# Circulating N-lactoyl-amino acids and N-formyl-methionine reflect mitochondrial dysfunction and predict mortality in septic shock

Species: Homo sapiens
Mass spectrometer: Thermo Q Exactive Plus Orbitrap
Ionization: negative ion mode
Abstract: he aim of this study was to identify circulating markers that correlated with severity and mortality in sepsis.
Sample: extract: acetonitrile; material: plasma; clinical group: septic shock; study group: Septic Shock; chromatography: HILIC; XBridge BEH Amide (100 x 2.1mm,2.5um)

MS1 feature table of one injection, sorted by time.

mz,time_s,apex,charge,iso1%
98.949,272,1.1e5,-,-
215.129,272,1.1e5,-,-
285.062,272,9.6e4,-,-
138.017,272,8.6e4,-,-
246.981,272,7.3e4,-,-
134.865,272,5.6e4,-,-
141.011,272,4.8e4,-,-
118.970,272,4.5e4,-,-
136.892,272,4.4e4,-,-
263.013,272,3.7e4,-,-
369.134,274,6.7e5,1,17
150.040,274,5.9e5,-,-
258.075,274,5.4e5,-,-
365.120,274,4.7e5,-,-
340.125,274,3.0e5,1,12
260.072,274,2.0e5,-,-
188.036,274,1.6e5,-,-
120.997,274,1.3e5,-,-
278.093,274,1.1e5,-,-
239.093,274,8.5e4,-,-
179.021,274,7.5e4,-,-
265.075,274,3.6e4,-,-
77.021,275,1.0e6,-,-
222.098,275,7.6e5,-,-
82.030,275,6.4e5,-,-
102.020,275,6.0e5,-,-
371.149,275,5.1e5,1,14
101.025,275,3.8e5,-,-
367.136,275,2.7e5,-,-
100.041,275,2.2e5,-,-
342.141,275,1.8e5,-,-
310.108,275,1.0e5,-,-
319.077,275,1.0e5,-,-
114.936,275,8.6e4,-,-
118.992,275,5.7e4,-,-
498.014,275,5.3e4,-,-
434.021,276,3.3e5,1,13
302.661,276,2.7e5,2,39
811.047,276,1.2e5,-,-
172.062,276,1.2e5,-,-
161.082,276,1.2e5,-,-
233.057,276,1.2e5,-,-
194.046,276,1.0e5,-,-
223.009,276,9.9e4,-,-
255.035,276,8.8e4,-,-
372.097,276,6.7e4,-,-
497.128,276,6.5e4,-,-
432.002,276,6.2e4,-,-
183.012,276,6.0e4,-,-
235.046,276,5.2e4,-,-
159.030,276,5.1e4,-,-
431.985,276,4.7e4,-,-
265.056,276,4.3e4,-,-
207.051,276,4.3e4,-,-
211.098,276,3.6e4,-,-
412.039,277,9.0e5,1,18
437.035,277,6.9e5,1,18
171.041,277,5.5e5,-,-
410.060,277,4.7e5,1,14
212.002,277,3.9e5,-,-
319.020,277,3.9e5,-,-
316.051,277,3.8e5,-,-
368.049,277,3.3e5,1,16
124.023,277,2.9e5,-,-
255.088,277,2.7e5,-,-
211.001,277,2.6e5,-,-
789.065,277,2.6e5,1,32
393.045,277,2.2e5,-,-
195.035,277,2.1e5,-,-
168.012,277,2.1e5,-,-
282.997,277,2.0e5,-,-
430.005,277,1.7e5,-,-
892.926,277,1.6e5,1,24
259.013,277,1.5e5,-,-
113.061,277,1.5e5,-,-
163.008,277,1.5e5,-,-
223.097,277,1.4e5,-,-
110.007,277,1.3e5,-,-
139.022,277,1.3e5,-,-
157.025,277,1.2e5,-,-
199.058,277,1.2e5,-,-
366.034,277,1.1e5,-,-
208.006,277,1.1e5,-,-
874.154,277,1.1e5,-,-
745.075,277,1.0e5,-,-
215.104,277,1.0e5,-,-
440.034,277,9.6e4,-,-
318.013,277,9.2e4,-,-
132.997,277,8.9e4,-,-
113.036,277,8.3e4,-,-
282.067,277,8.1e4,-,-
98.007,277,8.0e4,-,-
476.032,277,7.8e4,-,-
125.900,277,7.3e4,-,-
522.124,277,6.2e4,-,-
306.049,277,5.9e4,-,-
257.017,277,5.8e4,-,-
334.062,277,5.4e4,-,-
298.097,277,5.3e4,-,-
324.059,277,5.1e4,-,-
